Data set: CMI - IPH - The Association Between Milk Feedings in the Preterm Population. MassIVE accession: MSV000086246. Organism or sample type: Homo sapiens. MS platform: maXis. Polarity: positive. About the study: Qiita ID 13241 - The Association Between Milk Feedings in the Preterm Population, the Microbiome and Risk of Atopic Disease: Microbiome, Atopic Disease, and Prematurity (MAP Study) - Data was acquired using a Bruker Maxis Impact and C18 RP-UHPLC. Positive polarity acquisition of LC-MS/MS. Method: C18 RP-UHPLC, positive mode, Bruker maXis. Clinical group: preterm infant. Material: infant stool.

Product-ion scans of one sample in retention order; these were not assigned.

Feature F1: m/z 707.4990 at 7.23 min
[
[365.137,9]
[705.483,9]
[707.498,1000]
]

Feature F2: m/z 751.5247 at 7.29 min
[
[133.088,5]
[751.526,1000]
]

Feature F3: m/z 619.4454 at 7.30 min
[
[331.957,8]
[393.974,16]
[413.981,10]
[415.976,9]
[455.991,13]
[475.999,13]
[477.995,24]
[540.012,67]
[541.012,6]
[558.021,19]
[619.445,1000]
]

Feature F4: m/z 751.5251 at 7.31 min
[
[751.525,1000]
]

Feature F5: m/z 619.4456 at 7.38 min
[
[393.974,7]
[455.993,6]
[475.998,7]
[477.994,13]
[540.011,32]
[558.022,11]
[619.445,1000]
]

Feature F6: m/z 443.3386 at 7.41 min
[
[159.020,5]
[177.031,7]
[179.069,43]
[180.991,7]
[259.037,43]
[277.046,6]
[287.104,9]
[289.120,5]
[315.100,47]
[316.103,6]
[333.110,27]
[343.167,14]
[345.184,5]
[371.163,10]
[389.174,63]
[390.176,9]
[443.339,1000]
]

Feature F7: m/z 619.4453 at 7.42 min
[
[393.973,9]
[413.979,7]
[415.976,6]
[455.991,8]
[475.999,9]
[477.993,14]
[540.010,45]
[558.022,14]
[619.445,1000]
]

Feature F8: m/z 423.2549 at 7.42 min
[
[134.985,171]
[152.996,405]
[162.980,388]
[180.991,1000]
[181.995,45]
[199.002,110]
[237.054,37]
]

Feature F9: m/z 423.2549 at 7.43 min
[
[89.061,20]
[134.985,207]
[152.996,468]
[162.981,430]
[180.991,1000]
[181.994,48]
[199.001,110]
[237.054,35]
]

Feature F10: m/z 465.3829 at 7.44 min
[
[71.087,83]
[73.068,48]
[85.102,217]
[86.104,42]
[89.061,1000]
[99.117,46]
[133.087,890]
[134.091,47]
[161.066,52]
[177.115,289]
[183.214,76]
[233.071,52]
[239.151,54]
[251.082,42]
[252.169,216]
[283.177,133]
[416.193,46]
[463.313,47]
]

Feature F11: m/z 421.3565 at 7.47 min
[
[89.061,93]
[133.086,54]
[134.985,192]
[152.996,406]
[162.981,341]
[163.985,25]
[171.007,21]
[180.991,1000]
[181.996,41]
[199.001,95]
[237.054,54]
[311.128,23]
]

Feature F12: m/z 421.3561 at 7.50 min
[
[89.061,60]
[133.089,56]
[134.985,186]
[152.996,371]
[162.980,435]
[163.984,22]
[180.991,1000]
[181.994,34]
[199.001,84]
[237.053,35]
]

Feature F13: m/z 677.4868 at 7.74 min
[
[123.041,19]
[123.080,12]
[139.077,10]
[149.060,9]
[157.018,10]
[193.081,10]
[195.100,10]
[197.079,13]
[209.079,14]
[211.095,17]
[219.102,10]
[223.097,11]
[337.107,71]
[365.138,148]
[366.140,27]
[675.321,11]
[675.461,15]
[677.486,1000]
]

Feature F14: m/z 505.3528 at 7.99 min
[
[119.085,40]
[123.042,91]
[137.097,34]
[157.021,32]
[179.072,28]
[209.078,38]
[337.162,45]
[377.193,35]
[502.384,211]
[503.336,56]
[503.382,151]
[505.351,1000]
]

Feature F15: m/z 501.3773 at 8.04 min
[
[123.043,120]
[123.080,47]
[124.046,49]
[137.056,84]
[139.005,48]
[151.081,42]
[164.083,41]
[181.081,97]
[195.099,80]
[197.081,88]
[209.082,48]
[211.097,41]
[237.108,46]
[255.121,40]
[269.132,45]
[369.191,46]
[499.380,317]
[501.378,1000]
]

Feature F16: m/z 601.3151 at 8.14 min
[
[177.029,38]
[179.068,185]
[213.031,28]
[259.035,219]
[315.099,494]
[316.101,62]
[371.125,30]
[443.186,55]
[471.178,127]
[472.181,26]
[499.245,175]
[500.249,45]
[501.260,60]
[527.242,185]
[528.245,66]
[545.252,191]
[546.256,59]
[601.314,1000]
]

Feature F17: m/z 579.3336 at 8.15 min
[
[145.005,36]
[152.995,70]
[162.980,118]
[180.990,514]
[191.012,42]
[199.000,75]
[216.991,108]
[219.006,99]
[235.001,384]
[237.053,85]
[244.985,216]
[262.997,1000]
[263.999,103]
[291.064,46]
[319.059,137]
[375.124,46]
[393.133,48]
[449.196,45]
]

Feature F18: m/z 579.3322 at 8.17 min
[
[145.006,42]
[152.996,93]
[162.979,114]
[180.990,637]
[199.002,80]
[216.990,128]
[219.005,126]
[235.001,444]
[237.054,78]
[244.985,243]
[262.996,1000]
[263.999,101]
[281.007,44]
[291.064,47]
[293.118,40]
[319.059,148]
[375.121,43]
[449.196,60]
]

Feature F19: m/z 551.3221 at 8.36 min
[
[123.042,70]
[137.057,31]
[181.084,45]
[193.084,36]
[197.079,38]
[223.065,48]
[225.047,42]
[299.069,37]
[331.219,45]
[355.069,44]
[421.188,34]
[449.250,145]
[451.267,85]
[477.243,117]
[478.250,66]
[495.259,42]
[549.383,36]
[551.321,1000]
]

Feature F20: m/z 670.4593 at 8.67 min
[
[117.090,62]
[123.042,99]
[137.059,54]
[165.055,31]
[175.133,31]
[181.084,68]
[209.079,44]
[223.096,45]
[237.108,51]
[253.105,51]
[309.130,32]
[311.148,46]
[341.153,31]
[365.138,54]
[667.450,33]
[667.514,75]
[668.522,32]
[670.457,1000]
]

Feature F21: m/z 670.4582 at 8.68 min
[
[109.100,27]
[123.041,65]
[123.081,38]
[137.057,30]
[179.067,26]
[181.086,25]
[193.082,32]
[195.097,26]
[197.080,23]
[209.080,57]
[251.124,27]
[295.151,30]
[313.162,28]
[365.135,42]
[563.380,25]
[667.504,46]
[668.517,24]
[670.457,1000]
]

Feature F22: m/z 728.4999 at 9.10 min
[
[117.091,30]
[123.042,47]
[137.057,35]
[181.083,23]
[193.082,18]
[195.099,57]
[197.078,22]
[209.078,24]
[237.109,32]
[253.106,21]
[311.148,25]
[313.201,24]
[331.204,20]
[383.209,20]
[447.293,36]
[505.342,24]
[563.378,19]
[728.499,1000]
]

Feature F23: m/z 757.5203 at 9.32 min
[
[117.090,23]
[123.041,45]
[137.058,25]
[181.084,33]
[183.062,26]
[184.074,75]
[195.098,32]
[197.079,44]
[211.093,28]
[255.122,26]
[389.252,34]
[447.294,34]
[505.332,26]
[563.376,28]
[621.423,27]
[754.500,32]
[755.499,26]
[757.520,1000]
]

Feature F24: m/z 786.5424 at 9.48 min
[
[115.076,17]
[117.091,28]
[123.043,21]
[137.058,25]
[175.133,24]
[181.083,23]
[184.073,58]
[197.080,18]
[209.080,19]
[260.241,18]
[389.251,24]
[447.295,28]
[505.340,38]
[563.379,33]
[588.535,18]
[621.418,28]
[737.505,24]
[786.540,1000]
]

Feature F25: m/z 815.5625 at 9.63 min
[
[115.077,15]
[117.091,31]
[123.042,26]
[137.057,18]
[175.133,17]
[184.073,50]
[186.124,19]
[197.080,22]
[389.253,42]
[447.296,39]
[505.335,35]
[563.380,33]
[621.420,25]
[634.578,44]
[635.583,26]
[679.464,31]
[737.504,22]
[815.562,1000]
]

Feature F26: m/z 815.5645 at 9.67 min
[
[117.091,28]
[123.043,24]
[137.057,23]
[157.102,18]
[175.133,29]
[181.084,17]
[184.074,33]
[186.126,19]
[331.210,18]
[389.254,26]
[447.292,32]
[505.336,33]
[563.376,30]
[621.418,22]
[634.578,32]
[679.458,22]
[737.511,17]
[815.561,1000]
]

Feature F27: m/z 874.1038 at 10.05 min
[
[115.075,16]
[117.092,37]
[157.103,18]
[175.134,27]
[186.124,20]
[233.175,23]
[389.252,47]
[447.292,42]
[505.336,45]
[563.376,41]
[621.418,42]
[622.420,17]
[679.462,45]
[737.505,35]
[795.544,41]
[853.586,21]
[872.595,103]
[874.105,1000]
]

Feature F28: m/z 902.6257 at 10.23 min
[
[117.091,40]
[157.122,24]
[175.132,38]
[215.144,16]
[233.175,25]
[389.251,39]
[447.298,42]
[505.336,37]
[506.342,19]
[563.375,44]
[621.419,43]
[679.460,43]
[737.505,44]
[738.510,19]
[795.543,34]
[796.547,17]
[853.580,26]
[902.624,1000]
]

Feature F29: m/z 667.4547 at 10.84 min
[
[117.091,37]
[123.042,95]
[137.057,68]
[181.083,72]
[193.083,46]
[197.078,49]
[209.079,48]
[255.121,49]
[329.157,50]
[351.218,38]
[380.246,36]
[389.251,51]
[409.267,53]
[447.295,55]
[505.336,55]
[563.377,44]
[621.420,49]
[667.455,1000]
]

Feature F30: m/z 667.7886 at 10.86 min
[
[123.042,70]
[181.084,36]
[197.079,40]
[253.104,31]
[255.123,39]
[329.158,34]
[380.246,38]
[389.254,57]
[409.264,48]
[409.769,32]
[438.288,41]
[447.295,48]
[467.311,44]
[467.812,33]
[505.340,56]
[563.384,35]
[621.418,36]
[667.789,1000]
]
